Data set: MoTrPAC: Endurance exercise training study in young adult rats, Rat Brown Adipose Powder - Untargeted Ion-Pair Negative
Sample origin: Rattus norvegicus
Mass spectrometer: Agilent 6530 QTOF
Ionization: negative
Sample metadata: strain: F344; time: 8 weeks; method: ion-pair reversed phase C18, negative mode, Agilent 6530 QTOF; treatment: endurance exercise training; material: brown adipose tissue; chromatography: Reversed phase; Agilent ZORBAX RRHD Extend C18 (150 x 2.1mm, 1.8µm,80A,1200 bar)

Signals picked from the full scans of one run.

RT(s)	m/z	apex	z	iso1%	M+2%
652	124.988	3.1e3	-	-	-
655	521.983	3.5e3	-	-	-
656	606.931	1.2e4	1	20	7
656	1072.912	8.4e3	1	25	-
656	989.958	4.6e3	1	25	-
656	1042.951	4.5e3	2	71	-
656	529.975	3.1e3	-	-	-
656	625.939	2.7e3	-	-	-
657	563.905	2.6e3	-	-	-
657	1031.960	2.5e3	1	32	-
658	1068.904	1.1e4	1	36	42
658	521.007	6.2e3	-	-	-
658	652.047	6.2e3	1	21	-
658	771.949	4.7e3	1	30	-
658	524.964	3.3e3	2	45	-
658	1028.002	3.2e3	-	-	-
658	1023.976	2.7e3	1	47	-
658	587.978	2.5e3	-	-	-
659	561.908	7.1e3	-	-	-
659	789.452	2.8e3	-	-	-
660	623.924	2.6e3	-	-	-
662	835.041	9.1e3	1	27	-
662	532.445	5.2e3	2	56	-
662	1063.901	4.8e3	1	41	-
662	739.203	4.6e3	1	44	-
663	748.115	1.1e4	1	28	-
663	1035.469	2.5e3	-	-	-
664	1061.424	3.1e3	2	69	-
665	618.922	6.3e3	-	-	-
665	576.910	4.8e3	1	19	-
665	549.952	3.9e3	-	-	-
666	1087.877	1.1e4	1	44	14
666	643.878	5.5e3	1	25	-
666	640.903	3.3e3	1	22	-
667	1078.930	8.6e3	1	32	-
667	1109.859	3.8e3	1	34	17
668	1100.911	4.4e3	1	27	-
669	634.929	6.9e3	1	20	-
669	462.191	3.9e3	1	30	-
669	1122.892	2.5e3	-	-	-
670	749.925	7.2e3	-	-	-
670	697.924	3.3e3	1	15	-
670	749.249	2.8e3	1	38	-
670	346.056	2.7e3	-	-	-
671	719.907	5.5e3	1	22	-
671	187.007	5.0e3	-	-	-
672	194.988	8.2e3	-	-	-
672	100.934	7.4e3	-	-	-
672	792.174	5.3e3	1	25	-
672	804.886	3.8e3	1	21	-
672	459.193	3.7e3	-	-	-
672	125.984	2.8e3	-	-	-
673	115.921	7.3e3	-	-	-
673	590.961	6.1e3	-	-	-
673	823.112	5.5e3	1	29	-
673	161.913	4.5e3	-	-	-
673	116.928	4.5e3	-	-	-
673	241.010	3.6e3	-	-	-
673	750.927	3.0e3	1	43	-
673	112.986	2.8e3	-	-	-
674	800.144	1.1e4	1	29	11
674	951.134	8.7e3	1	52	21
674	146.966	6.0e3	-	-	-
674	395.149	4.5e3	1	36	-
675	1146.069	7.8e3	1	37	25
675	1042.222	6.7e3	1	41	17
675	945.134	3.3e3	1	43	-
675	62.989	3.1e3	-	-	-
676	63.993	6.3e3	-	-	-
676	1159.101	6.3e3	1	38	-
676	126.988	3.8e3	-	-	-
677	561.541	7.3e3	2	43	-
677	226.995	4.9e3	-	-	-
677	815.043	2.7e3	2	53	-
678	1097.633	1.1e4	2	78	-
679	546.076	1.0e4	2	49	-
679	1108.623	4.0e3	2	148	-
680	1104.148	7.2e3	2	85	-
680	1115.641	2.8e3	1	38	-
681	1137.120	1.2e4	1	43	30
681	1014.151	9.4e3	1	51	19
682	940.621	8.7e3	2	68	-
682	382.551	3.5e3	-	-	-
682	1036.132	3.0e3	1	43	26
682	814.087	3.0e3	-	-	-
682	1194.118	2.6e3	1	62	-
683	951.611	3.7e3	2	89	-
683	999.316	3.1e3	1	46	27
684	852.140	1.3e4	1	29	14
684	399.321	8.1e3	1	26	-
684	874.115	3.2e3	1	41	-
685	1103.143	1.0e4	-	-	-
685	1125.117	5.8e3	-	-	-
685	1065.000	5.4e3	1	27	-
685	339.300	4.6e3	-	-	-
685	798.093	2.8e3	1	58	-
685	1149.978	2.5e3	1	59	-
685	551.068	2.5e3	2	59	-
686	612.947	7.7e3	-	-	-
686	402.296	5.6e3	1	29	-
